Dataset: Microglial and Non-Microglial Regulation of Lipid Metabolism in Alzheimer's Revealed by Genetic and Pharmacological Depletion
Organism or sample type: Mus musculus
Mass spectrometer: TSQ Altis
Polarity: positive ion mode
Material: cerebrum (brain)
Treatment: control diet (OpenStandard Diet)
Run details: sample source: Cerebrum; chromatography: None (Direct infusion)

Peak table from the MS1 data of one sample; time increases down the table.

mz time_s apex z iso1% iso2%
888.5 345 2.8e5 - - -
627.2 345 2.7e5 - - -
672.4 345 2.7e5 - - -
903.1 345 2.5e5 - - -
730.6 346 4.6e5 - - -
728.6 346 4.3e5 1 75 -
899.1 346 4.2e5 - - -
727.7 346 3.6e5 - - -
691.4 346 3.3e5 - - -
671.5 346 3.2e5 - - -
719.2 346 2.6e5 - - -
698.9 346 2.6e5 - - -
896.6 347 3.4e5 - - -
872.8 347 3.3e5 - - -
685.7 347 3.0e5 - - -
721.1 347 2.8e5 - - -
925.2 347 2.8e5 - - -
676.4 347 2.7e5 - - -
625.5 347 2.6e5 - - -
939.4 347 2.5e5 - - -
822.7 348 5.5e5 - - -
981.4 348 3.9e5 1 65 -
633.1 348 3.5e5 - - -
687.3 348 3.3e5 - - -
647.3 348 3.3e5 - - -
877.6 348 3.2e5 - - -
941.9 348 3.0e5 - - -
868.6 348 3.0e5 - - -
636.8 348 2.9e5 - - -
645.1 348 2.8e5 - - -
947.2 349 3.1e5 - - -
941.2 349 2.6e5 - - -
606.5 349 2.5e5 - - -
952.7 349 2.5e5 - - -
857.8 349 3.9e5 - - -
675.6 349 3.5e5 - - -
658.4 349 3.1e5 - - -
964.7 349 3.1e5 - - -
689.2 349 2.9e5 - - -
661.7 349 2.8e5 - - -
897.0 349 2.7e5 - - -
932.3 349 2.6e5 - - -
639.0 349 2.6e5 - - -
625.9 350 2.8e5 - - -
987.6 350 2.7e5 - - -
955.8 350 2.6e5 - - -
631.4 351 4.8e5 - - -
873.5 351 3.9e5 - - -
718.6 351 2.9e5 - - -
905.0 351 2.7e5 - - -
977.0 351 2.5e5 - - -
874.2 352 3.8e5 - - -
749.8 352 3.4e5 - - -
690.1 352 3.0e5 - - -
639.8 352 2.8e5 - - -
657.4 352 2.5e5 - - -
603.5 353 5.8e5 - - -
914.1 353 4.8e5 - - -
908.0 353 3.4e5 - - -
890.6 353 3.4e5 - - -
889.7 353 3.0e5 - - -
947.8 353 2.9e5 - - -
714.0 353 2.6e5 - - -
824.6 354 4.8e5 - - -
707.5 354 4.1e5 - - -
919.4 354 2.9e5 - - -
957.1 354 2.8e5 - - -
716.9 354 2.8e5 - - -
980.0 354 2.5e5 - - -
941.6 354 2.5e5 - - -
827.2 354 3.1e5 - - -
677.8 354 3.1e5 - - -
609.3 355 2.8e5 - - -
994.7 355 2.6e5 - - -
746.3 356 7.2e5 - - -
897.9 356 3.0e5 - - -
624.7 356 2.6e5 - - -
917.8 356 2.5e5 - - -
854.3 357 4.2e5 - - -
879.8 357 2.6e5 - - -
857.2 357 2.5e5 - - -
892.6 358 4.7e5 - - -
983.4 358 3.0e5 - - -
896.1 358 2.5e5 - - -
648.6 358 4.7e5 - - -
903.8 358 2.4e5 - - -
611.1 359 4.8e5 - - -
936.2 359 4.2e5 - - -
995.1 359 3.8e5 - - -
611.9 359 3.3e5 - - -
876.6 359 3.0e5 - - -
878.2 359 2.6e5 - - -
610.5 359 2.6e5 - - -
867.2 359 2.5e5 - - -
872.5 360 3.0e5 - - -
926.3 360 2.8e5 - - -
647.5 360 2.8e5 - - -
864.1 360 2.6e5 - - -
875.7 360 2.5e5 - - -
916.5 361 3.1e5 - - -
